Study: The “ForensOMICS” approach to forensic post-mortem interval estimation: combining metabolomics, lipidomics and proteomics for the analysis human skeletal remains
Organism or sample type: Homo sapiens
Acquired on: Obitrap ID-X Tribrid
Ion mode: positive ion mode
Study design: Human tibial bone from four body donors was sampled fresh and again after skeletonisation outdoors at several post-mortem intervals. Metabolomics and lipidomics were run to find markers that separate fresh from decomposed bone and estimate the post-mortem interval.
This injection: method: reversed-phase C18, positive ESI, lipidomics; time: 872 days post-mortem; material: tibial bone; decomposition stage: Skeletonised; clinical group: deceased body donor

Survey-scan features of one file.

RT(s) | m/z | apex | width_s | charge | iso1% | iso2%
168 | 550.387 | 1.9e6 | 6 | 1 | 37 | -
169 | 549.062 | 1.3e6 | 6 | - | - | -
169 | 491.374 | 2.6e6 | 7 | 2 | 67 | -
169 | 563.403 | 2.0e6 | 11 | 3 | 64 | -
169 | 452.395 | 8.7e5 | 6 | 1 | 33 | -
169 | 837.090 | 7.7e5 | 6 | - | - | -
169 | 354.337 | 5.8e5 | 5 | - | - | -
170 | 1009.742 | 1.6e6 | 8 | - | - | -
170 | 358.368 | 6.6e5 | 4 | - | - | -
170 | 999.709 | 6.5e5 | 12 | - | - | -
171 | 533.718 | 2.6e6 | 7 | 3 | 96 | -
171 | 469.361 | 1.4e6 | 7 | 2 | 55 | -
171 | 430.389 | 7.5e5 | 5 | - | - | -
171 | 700.535 | 6.1e5 | 15 | - | - | -
172 | 920.687 | 2.7e6 | 8 | 1 | 47 | -
173 | 519.043 | 1.9e6 | 6 | 3 | 82 | -
173 | 508.326 | 6.2e5 | 11 | - | - | -
173 | 500.395 | 5.7e5 | 9 | - | - | -
174 | 482.324 | 1.3e6 | 6 | 1 | 22 | -
174 | 528.426 | 7.0e5 | 8 | 1 | 42 | -
174 | 504.368 | 6.6e5 | 5 | 3 | 65 | -
176 | 771.051 | 1.8e6 | 7 | - | - | -
176 | 762.051 | 5.7e5 | 6 | - | - | -
178 | 431.385 | 2.1e6 | 5 | 1 | 27 | -
178 | 833.638 | 1.5e6 | 6 | - | - | -
178 | 1184.843 | 8.7e5 | 5 | - | - | -
180 | 727.025 | 2.4e6 | 7 | - | - | -
180 | 1081.800 | 9.8e5 | 5 | 1 | 34 | -
180 | 508.376 | 7.7e5 | 6 | 1 | 45 | -
180 | 658.511 | 2.9e6 | 3 | - | - | -
180 | 858.099 | 2.5e6 | 5 | 2 | 55 | -
180 | 880.112 | 2.2e6 | 3 | - | - | -
180 | 710.556 | 2.0e6 | 5 | 1 | 40 | -
180 | 656.226 | 1.8e6 | 2 | - | - | -
180 | 746.562 | 1.8e6 | 5 | 1 | 31 | -
180 | 843.583 | 1.8e6 | 3 | 2 | 67 | -
180 | 778.546 | 1.6e6 | 5 | - | - | -
180 | 644.494 | 1.6e6 | 5 | - | - | -
180 | 684.540 | 1.5e6 | 10 | 1 | 46 | -
180 | 1052.764 | 1.4e6 | 5 | - | - | -
180 | 628.194 | 1.4e6 | 4 | 1 | 63 | 40
180 | 615.488 | 1.3e6 | 3 | - | - | -
180 | 657.227 | 1.3e6 | 2 | - | - | -
180 | 865.595 | 1.3e6 | 3 | 2 | 103 | -
180 | 717.523 | 1.2e6 | 2 | 2 | 62 | -
180 | 496.421 | 1.2e6 | 3 | - | - | -
180 | 665.420 | 1.1e6 | 2 | - | - | -
180 | 800.559 | 1.1e6 | 5 | - | - | -
180 | 735.022 | 1.1e6 | 2 | - | - | -
180 | 483.377 | 1.0e6 | 29 | - | - | -
180 | 797.497 | 1.0e6 | 2 | - | - | -
180 | 422.384 | 1.0e6 | 2 | - | - | -
180 | 946.152 | 1.0e6 | 2 | - | - | -
180 | 571.463 | 9.9e5 | 14 | - | - | -
180 | 695.510 | 9.8e5 | 3 | 2 | 92 | -
180 | 378.358 | 9.6e5 | 2 | - | - | -
180 | 761.548 | 9.4e5 | 3 | - | - | -
180 | 636.446 | 9.0e5 | 3 | - | - | -
180 | 408.369 | 8.9e5 | 6 | - | - | -
180 | 775.485 | 8.8e5 | 5 | 2 | 91 | -
180 | 466.410 | 8.8e5 | 3 | - | - | -
180 | 597.751 | 8.4e5 | 2 | - | - | -
180 | 498.277 | 8.4e5 | 2 | - | - | -
180 | 713.574 | 8.3e5 | 5 | - | - | -
180 | 682.526 | 8.3e5 | 6 | - | - | -
180 | 510.436 | 7.7e5 | 2 | - | - | -
180 | 727.525 | 7.6e5 | 6 | - | - | -
180 | 666.465 | 7.2e5 | 2 | - | - | -
180 | 950.724 | 7.1e5 | 2 | - | - | -
180 | 670.488 | 7.0e5 | 9 | - | - | -
180 | 731.960 | 6.8e5 | 3 | 2 | 56 | -
180 | 695.564 | 6.7e5 | 2 | - | - | -
180 | 364.342 | 6.6e5 | 3 | - | - | -
180 | 488.359 | 6.6e5 | 5 | - | - | -
180 | 1024.727 | 6.6e5 | 5 | - | - | -
180 | 557.445 | 6.2e5 | 5 | - | - | -
180 | 621.894 | 6.2e5 | 6 | - | - | -
180 | 627.102 | 6.2e5 | 5 | - | - | -
180 | 371.102 | 6.1e5 | 5 | - | - | -
180 | 568.478 | 6.0e5 | 3 | - | - | -
180 | 523.335 | 5.8e5 | 3 | - | - | -
180 | 628.463 | 5.8e5 | 5 | - | - | -
180 | 569.068 | 5.8e5 | 3 | - | - | -
180 | 581.702 | 5.7e5 | 5 | 3 | 71 | -
180 | 586.467 | 5.7e5 | 3 | 1 | 58 | -
185 | 744.583 | 2.1e6 | 4 | - | - | -
185 | 660.986 | 1.9e6 | 11 | - | - | -
185 | 661.488 | 5.7e5 | 11 | - | - | -
185 | 431.385 | 1.5e6 | 6 | - | - | -
188 | 799.558 | 2.4e6 | 6 | 2 | 104 | -
188 | 556.442 | 2.4e6 | 3 | 1 | 33 | -
188 | 734.521 | 2.3e6 | 6 | - | - | -
188 | 821.570 | 2.2e6 | 2 | 2 | 107 | -
188 | 843.585 | 2.1e6 | 6 | 2 | 70 | -
188 | 879.611 | 2.1e6 | 6 | 2 | 92 | -
188 | 624.455 | 1.9e6 | 5 | - | - | -
188 | 772.614 | 1.6e6 | 2 | 1 | 39 | -
188 | 673.499 | 1.6e6 | 9 | - | - | -
188 | 709.445 | 1.5e6 | 4 | - | - | -
188 | 610.467 | 1.4e6 | 5 | 1 | 35 | -
188 | 714.514 | 1.3e6 | 8 | 1 | 48 | -
188 | 651.484 | 1.2e6 | 4 | 2 | 68 | -
188 | 536.405 | 1.2e6 | 5 | - | - | -
188 | 740.531 | 1.2e6 | 8 | 1 | 37 | -
188 | 945.653 | 1.1e6 | 6 | 2 | 100 | -
188 | 495.366 | 1.1e6 | 4 | - | - | -
188 | 466.329 | 1.1e6 | 3 | - | - | -
188 | 643.405 | 1.1e6 | 4 | 2 | 62 | -
188 | 377.327 | 1.1e6 | 6 | - | - | -
188 | 771.051 | 1.0e6 | 6 | - | - | -
188 | 496.421 | 1.0e6 | 6 | - | - | -
188 | 510.436 | 1.0e6 | 3 | - | - | -
188 | 629.470 | 1.0e6 | 6 | - | - | -
188 | 753.471 | 1.0e6 | 6 | - | - | -
188 | 826.602 | 9.4e5 | 6 | - | - | -
188 | 394.353 | 9.4e5 | 9 | - | - | -
188 | 757.036 | 8.7e5 | 6 | - | - | -
188 | 584.474 | 8.5e5 | 4 | - | - | -
188 | 665.419 | 8.5e5 | 6 | 2 | 67 | -
188 | 530.405 | 8.1e5 | 6 | - | - | -
188 | 797.497 | 8.1e5 | 6 | - | - | -
188 | 612.761 | 8.1e5 | 6 | - | - | -
188 | 520.333 | 7.9e5 | 10 | - | - | -
188 | 452.395 | 7.9e5 | 5 | - | - | -
188 | 621.393 | 7.8e5 | 6 | - | - | -
188 | 839.641 | 7.8e5 | 8 | - | - | -
188 | 932.137 | 7.0e5 | 9 | - | - | -
188 | 393.348 | 6.8e5 | 4 | - | - | -
188 | 628.499 | 6.8e5 | 5 | - | - | -
188 | 820.012 | 6.5e5 | 9 | - | - | -
188 | 790.552 | 6.1e5 | 4 | - | - | -
188 | 567.027 | 6.1e5 | 8 | 3 | 67 | -
188 | 894.664 | 6.1e5 | 2 | - | - | -
188 | 702.508 | 6.0e5 | 5 | - | - | -
188 | 684.564 | 5.8e5 | 12 | - | - | -
188 | 526.395 | 5.6e5 | 6 | - | - | -
188 | 1018.751 | 5.6e5 | 11 | - | - | -
188 | 658.510 | 2.9e6 | 6 | 1 | 37 | -
188 | 857.598 | 2.7e6 | 3 | 2 | 101 | -
188 | 948.717 | 2.6e6 | 5 | 1 | 62 | -
188 | 904.692 | 2.4e6 | 6 | 1 | 52 | -
188 | 854.633 | 2.3e6 | 8 | 1 | 55 | -
188 | 518.405 | 2.3e6 | 6 | 1 | 45 | -
188 | 1008.736 | 2.3e6 | 6 | 1 | 54 | -
188 | 834.609 | 2.1e6 | 5 | - | - | -
188 | 1052.763 | 2.0e6 | 2 | 1 | 52 | -
188 | 746.562 | 2.0e6 | 2 | 1 | 26 | -
188 | 964.711 | 1.9e6 | 5 | 1 | 51 | -
188 | 860.665 | 1.8e6 | 3 | 1 | 53 | -
188 | 1037.772 | 1.8e6 | 2 | - | - | -
188 | 790.588 | 1.7e6 | 2 | - | - | -
188 | 600.468 | 1.7e6 | 6 | 1 | 54 | -
188 | 546.436 | 1.6e6 | 6 | 1 | 31 | -
188 | 920.686 | 1.6e6 | 2 | 1 | 63 | -
188 | 1096.792 | 1.6e6 | 5 | 1 | 52 | -
188 | 644.494 | 1.6e6 | 6 | - | - | -
188 | 1140.817 | 1.6e6 | 2 | 1 | 68 | -
188 | 865.596 | 1.5e6 | 2 | 2 | 89 | -
188 | 901.625 | 1.5e6 | 4 | 2 | 115 | -
188 | 549.376 | 1.4e6 | 7 | 1 | 40 | -
188 | 671.487 | 1.3e6 | 5 | 1 | 62 | -
188 | 688.520 | 1.3e6 | 6 | - | - | -
188 | 923.637 | 1.2e6 | 6 | 1 | 70 | -
188 | 523.360 | 1.2e6 | 5 | - | - | -
188 | 694.561 | 1.1e6 | 6 | - | - | -
188 | 852.617 | 1.1e6 | 6 | - | - | -
188 | 732.546 | 1.1e6 | 6 | - | - | -
188 | 687.481 | 1.1e6 | 3 | 1 | 56 | -
188 | 728.530 | 1.0e6 | 17 | - | - | -
188 | 583.410 | 1.0e6 | 3 | - | - | -
188 | 878.637 | 1.0e6 | 5 | - | - | -
188 | 1012.762 | 1.0e6 | 6 | 1 | 51 | -
188 | 775.485 | 9.6e5 | 6 | - | - | -
188 | 703.541 | 9.4e5 | 3 | - | - | -
188 | 728.588 | 9.1e5 | 5 | - | - | -
188 | 540.447 | 8.9e5 | 4 | - | - | -
188 | 476.307 | 8.8e5 | 9 | - | - | -
188 | 877.662 | 8.6e5 | 6 | - | - | -
188 | 898.660 | 8.6e5 | 4 | - | - | -
188 | 1026.742 | 8.5e5 | 5 | - | - | -
188 | 812.623 | 8.4e5 | 10 | - | - | -
188 | 687.433 | 8.4e5 | 4 | - | - | -
188 | 880.650 | 8.4e5 | 14 | 1 | 76 | -
188 | 870.628 | 8.2e5 | 26 | 1 | 69 | -
188 | 990.721 | 8.1e5 | 5 | 1 | 68 | -
188 | 1020.768 | 8.1e5 | 7 | 1 | 55 | -
188 | 909.622 | 8.0e5 | 7 | 2 | 85 | -
188 | 981.700 | 7.8e5 | 8 | - | - | -
188 | 910.659 | 7.7e5 | 7 | - | - | -
188 | 731.960 | 7.6e5 | 7 | - | - | -
188 | 518.441 | 7.5e5 | 6 | - | - | -
188 | 636.446 | 7.5e5 | 7 | - | - | -
188 | 745.587 | 7.5e5 | 9 | - | - | -
188 | 735.022 | 7.5e5 | 6 | - | - | -
188 | 817.644 | 7.4e5 | 6 | - | - | -
188 | 575.413 | 7.3e5 | 11 | - | - | -
188 | 1028.758 | 7.2e5 | 6 | 1 | 60 | -
188 | 985.734 | 7.1e5 | 6 | - | - | -
188 | 455.374 | 6.9e5 | 5 | - | - | -
188 | 1033.711 | 6.8e5 | 3 | - | - | -
188 | 730.543 | 6.6e5 | 6 | - | - | -
188 | 1006.716 | 6.6e5 | 6 | 1 | 63 | -
188 | 540.410 | 6.4e5 | 6 | - | - | -
188 | 628.464 | 6.3e5 | 6 | - | - | -
188 | 640.536 | 6.3e5 | 9 | - | - | -
188 | 1034.748 | 6.2e5 | 6 | - | - | -
188 | 788.541 | 6.1e5 | 4 | - | - | -
188 | 690.996 | 6.1e5 | 4 | - | - | -
188 | 524.452 | 6.1e5 | 5 | - | - | -
188 | 989.682 | 6.1e5 | 10 | - | - | -
188 | 614.447 | 6.0e5 | 7 | - | - | -
188 | 1029.683 | 6.0e5 | 5 | - | - | -
188 | 1017.722 | 5.9e5 | 6 | - | - | -
188 | 752.528 | 5.9e5 | 10 | - | - | -
188 | 697.580 | 5.9e5 | 5 | - | - | -
188 | 469.393 | 5.9e5 | 7 | - | - | -
188 | 997.772 | 5.8e5 | 14 | - | - | -
188 | 850.602 | 5.8e5 | 6 | - | - | -
188 | 570.420 | 5.8e5 | 5 | - | - | -
188 | 523.001 | 5.8e5 | 9 | - | - | -
188 | 631.493 | 5.6e5 | 6 | - | - | -
191 | 656.531 | 2.7e6 | 2 | 1 | 29 | -
191 | 1081.799 | 1.7e6 | 5 | - | - | -
191 | 572.453 | 1.6e6 | 9 | 1 | 54 | -
191 | 858.600 | 1.5e6 | 5 | - | - | -
191 | 452.519 | 1.5e6 | 5 | 1 | 38 | -
191 | 924.138 | 1.3e6 | 6 | - | - | -
191 | 882.665 | 1.3e6 | 14 | - | - | -
191 | 1010.747 | 1.3e6 | 18 | - | - | -
191 | 544.457 | 1.2e6 | 8 | 1 | 40 | -
191 | 997.692 | 1.2e6 | 5 | - | - | -
191 | 887.611 | 1.2e6 | 6 | - | - | -
191 | 1184.843 | 1.1e6 | 5 | 1 | 72 | -
191 | 698.592 | 1.1e6 | 5 | - | - | -
191 | 731.460 | 1.1e6 | 4 | - | - | -
191 | 521.381 | 1.1e6 | 8 | - | - | -
191 | 859.590 | 1.1e6 | 6 | - | - | -
191 | 617.513 | 1.0e6 | 5 | - | - | -
191 | 886.660 | 9.0e5 | 7 | 1 | 49 | -
191 | 754.545 | 8.9e5 | 10 | - | - | -
191 | 675.517 | 8.9e5 | 6 | - | - | -
191 | 968.165 | 8.8e5 | 9 | - | - | -
191 | 680.509 | 8.8e5 | 13 | - | - | -
191 | 1015.704 | 8.4e5 | 6 | - | - | -
191 | 1054.772 | 8.3e5 | 6 | - | - | -
191 | 817.579 | 8.1e5 | 6 | 1 | 56 | -
191 | 1013.689 | 7.9e5 | 6 | - | - | -
191 | 676.477 | 7.8e5 | 5 | - | - | -
191 | 674.483 | 7.6e5 | 5 | - | - | -
191 | 859.103 | 7.1e5 | 11 | - | - | -
191 | 612.426 | 7.1e5 | 11 | - | - | -
191 | 524.709 | 7.1e5 | 26 | - | - | -
191 | 531.387 | 7.0e5 | 11 | - | - | -
191 | 864.655 | 6.8e5 | 6 | - | - | -
191 | 775.986 | 6.4e5 | 12 | - | - | -
191 | 756.562 | 6.4e5 | 10 | - | - | -
191 | 860.622 | 6.0e5 | 4 | - | - | -
191 | 729.533 | 5.9e5 | 10 | - | - | -
191 | 689.524 | 5.8e5 | 6 | - | - | -
191 | 968.737 | 5.7e5 | 15 | - | - | -
191 | 647.487 | 5.7e5 | 14 | - | - | -
192 | 516.426 | 8.5e5 | 12 | - | - | -
193 | 1129.778 | 1.0e6 | 8 | - | - | -
195 | 1081.800 | 2.6e6 | 9 | 1 | 41 | -
195 | 509.383 | 1.0e6 | 7 | - | - | -
195 | 1001.727 | 1.0e6 | 3 | - | - | -
195 | 888.110 | 9.8e5 | 7 | - | - | -
195 | 636.780 | 8.0e5 | 3 | - | - | -
195 | 724.535 | 6.1e5 | 10 | - | - | -
196 | 612.504 | 1.4e6 | 3 | - | - | -
196 | 539.050 | 1.0e6 | 2 | - | - | -
196 | 422.385 | 9.8e5 | 2 | - | - | -
196 | 554.059 | 8.7e5 | 16 | - | - | -
196 | 654.494 | 8.5e5 | 9 | - | - | -
196 | 666.131 | 8.5e5 | 2 | - | - | -
196 | 622.439 | 8.4e5 | 4 | - | - | -
196 | 651.454 | 7.8e5 | 10 | - | - | -
196 | 524.431 | 7.2e5 | 5 | - | - | -
196 | 663.481 | 7.0e5 | 3 | - | - | -
196 | 413.324 | 6.9e5 | 5 | - | - | -
196 | 391.343 | 6.0e5 | 3 | - | - | -
196 | 709.947 | 5.9e5 | 2 | - | - | -
199 | 1085.752 | 9.0e5 | 9 | - | - | -
199 | 688.499 | 1.9e6 | 5 | - | - | -
199 | 666.499 | 7.1e5 | 12 | - | - | -
200 | 691.512 | 2.2e6 | 13 | 1 | 43 | -
200 | 542.442 | 9.8e5 | 10 | - | - | -
200 | 716.527 | 9.8e5 | 7 | - | - | -
200 | 996.767 | 8.5e5 | 17 | - | - | -
200 | 1000.718 | 7.1e5 | 5 | - | - | -
200 | 849.603 | 7.0e5 | 9 | - | - | -
201 | 997.697 | 1.6e6 | 4 | 1 | 56 | -
201 | 714.551 | 1.5e6 | 6 | 1 | 44 | -
201 | 1096.792 | 1.4e6 | 3 | 1 | 65 | -
201 | 1140.819 | 1.3e6 | 3 | - | - | -
201 | 1041.726 | 1.2e6 | 5 | 1 | 66 | -
201 | 788.610 | 1.1e6 | 6 | - | - | -
201 | 965.715 | 9.8e5 | 7 | - | - | -
201 | 923.638 | 9.7e5 | 4 | 2 | 102 | -
201 | 912.676 | 8.4e5 | 14 | - | - | -
201 | 866.670 | 8.3e5 | 12 | - | - | -
201 | 691.475 | 6.7e5 | 8 | 1 | 45 | -
201 | 896.681 | 6.6e5 | 9 | 1 | 57 | -
201 | 978.758 | 5.8e5 | 12 | - | - | -
201 | 612.426 | 5.8e5 | 10 | - | - | -
201 | 676.534 | 5.8e5 | 2 | - | - | -
202 | 660.541 | 2.7e6 | 10 | 1 | 51 | 14
202 | 714.515 | 2.1e6 | 6 | 1 | 58 | -
202 | 688.571 | 2.1e6 | 10 | 1 | 37 | -
202 | 994.752 | 1.9e6 | 10 | 1 | 45 | -
202 | 665.497 | 1.6e6 | 11 | - | - | -
202 | 644.495 | 1.3e6 | 19 | - | - | -
202 | 463.379 | 1.0e6 | 4 | - | - | -
202 | 844.085 | 1.0e6 | 4 | - | - | -
202 | 1184.844 | 9.7e5 | 3 | - | - | -
202 | 742.546 | 8.8e5 | 8 | 1 | 53 | -
202 | 682.526 | 8.7e5 | 17 | - | - | -
202 | 568.479 | 7.2e5 | 6 | - | - | -
202 | 1022.783 | 6.0e5 | 24 | - | - | -
204 | 507.366 | 9.4e5 | 8 | - | - | -
204 | 815.077 | 6.1e5 | 10 | - | - | -
204 | 740.567 | 5.7e5 | 20 | - | - | -
205 | 530.442 | 2.5e6 | 8 | 1 | 37 | -
205 | 502.411 | 1.3e6 | 9 | 1 | 35 | -
205 | 467.374 | 7.4e5 | 9 | - | - | -
205 | 524.452 | 7.3e5 | 5 | - | - | -
205 | 510.437 | 6.2e5 | 7 | - | - | -
205 | 910.124 | 6.0e5 | 6 | - | - | -
206 | 483.377 | 2.6e6 | 8 | 2 | 53 | -
206 | 821.571 | 2.0e6 | 5 | - | - | -
206 | 1169.854 | 1.5e6 | 2 | - | - | -
206 | 696.577 | 1.2e6 | 11 | - | - | -
206 | 688.522 | 1.2e6 | 5 | 1 | 29 | -
206 | 953.672 | 9.8e5 | 4 | 1 | 52 | -
206 | 902.629 | 9.3e5 | 5 | - | - | -
206 | 496.421 | 8.4e5 | 7 | - | - | -
206 | 540.448 | 8.2e5 | 7 | - | - | -
206 | 728.590 | 7.4e5 | 5 | - | - | -
206 | 633.509 | 7.2e5 | 9 | - | - | -
206 | 1185.848 | 7.1e5 | 10 | - | - | -
206 | 529.430 | 6.8e5 | 9 | - | - | -
207 | 534.386 | 7.8e5 | 13 | - | - | -
207 | 714.588 | 2.7e6 | 13 | 1 | 47 | -
207 | 686.520 | 1.3e6 | 13 | - | - | -
207 | 493.389 | 9.6e5 | 9 | - | - | -
208 | 533.382 | 1.3e6 | 10 | - | - | -
208 | 528.426 | 2.1e6 | 9 | - | - | -
208 | 712.572 | 1.1e6 | 17 | 1 | 64 | -
208 | 842.634 | 9.0e5 | 17 | 1 | 57 | -
208 | 658.486 | 6.8e5 | 5 | - | - | -
208 | 656.509 | 6.3e5 | 14 | - | - | -
209 | 684.541 | 1.3e6 | 23 | 1 | 48 | -
209 | 790.557 | 7.4e5 | 14 | - | - | -
209 | 712.536 | 7.2e5 | 13 | 1 | 48 | -
212 | 702.213 | 9.7e5 | 6 | 1 | 55 | 44
212 | 461.364 | 7.1e5 | 9 | - | - | -
212 | 684.504 | 6.9e5 | 11 | 1 | 54 | -
212 | 730.245 | 6.2e5 | 4 | 1 | 56 | -
214 | 830.634 | 2.7e6 | 8 | 1 | 62 | -
216 | 672.540 | 9.8e5 | 7 | 1 | 40 | -
216 | 861.606 | 9.1e5 | 7 | - | - | -
216 | 872.643 | 7.3e5 | 12 | - | - | -
216 | 1004.772 | 5.7e5 | 14 | 1 | 60 | -
216 | 884.681 | 1.2e6 | 7 | 1 | 52 | -
216 | 552.426 | 5.6e5 | 6 | - | - | -
217 | 698.556 | 8.3e5 | 9 | 1 | 39 | -
217 | 677.460 | 7.4e5 | 6 | 1 | 43 | -
217 | 828.656 | 7.0e5 | 6 | 1 | 52 | -
217 | 772.549 | 7.9e5 | 9 | 1 | 76 | -
218 | 817.643 | 1.5e6 | 8 | - | - | -
220 | 699.523 | 1.1e6 | 15 | - | - | -
220 | 669.549 | 9.2e5 | 13 | - | - | -
220 | 670.525 | 6.3e5 | 13 | - | - | -
223 | 668.546 | 2.0e6 | 15 | - | - | -
223 | 726.552 | 1.6e6 | 12 | 1 | 65 | -
223 | 934.639 | 8.5e5 | 7 | - | - | -
224 | 772.614 | 2.9e6 | 6 | 1 | 53 | 12
224 | 665.796 | 5.6e5 | 5 | - | - | -
224 | 436.343 | 9.5e5 | 5 | - | - | -
225 | 694.561 | 1.3e6 | 13 | 1 | 46 | -
225 | 391.285 | 9.1e5 | 4 | - | - | -
225 | 974.726 | 7.1e5 | 17 | - | - | -
225 | 375.348 | 6.7e5 | 9 | - | - | -
227 | 698.520 | 2.0e6 | 14 | - | - | -
227 | 640.514 | 1.2e6 | 18 | 1 | 48 | -
227 | 813.627 | 7.8e5 | 14 | - | - | -
227 | 844.604 | 7.7e5 | 12 | - | - | -
227 | 854.633 | 2.4e6 | 16 | - | - | -
227 | 861.604 | 1.9e6 | 9 | - | - | -
227 | 666.530 | 1.9e6 | 14 | - | - | -
227 | 817.579 | 1.3e6 | 9 | - | - | -
227 | 997.695 | 1.3e6 | 10 | - | - | -
227 | 774.563 | 1.2e6 | 8 | 1 | 57 | -
227 | 1010.747 | 1.2e6 | 14 | - | - | -
227 | 993.726 | 1.2e6 | 3 | - | - | -
227 | 991.709 | 1.1e6 | 10 | - | - | -
227 | 986.746 | 1.1e6 | 10 | - | - | -
227 | 665.496 | 1.1e6 | 7 | 1 | 31 | -
227 | 703.475 | 1.0e6 | 7 | - | - | -
227 | 1015.704 | 9.9e5 | 15 | 1 | 81 | -
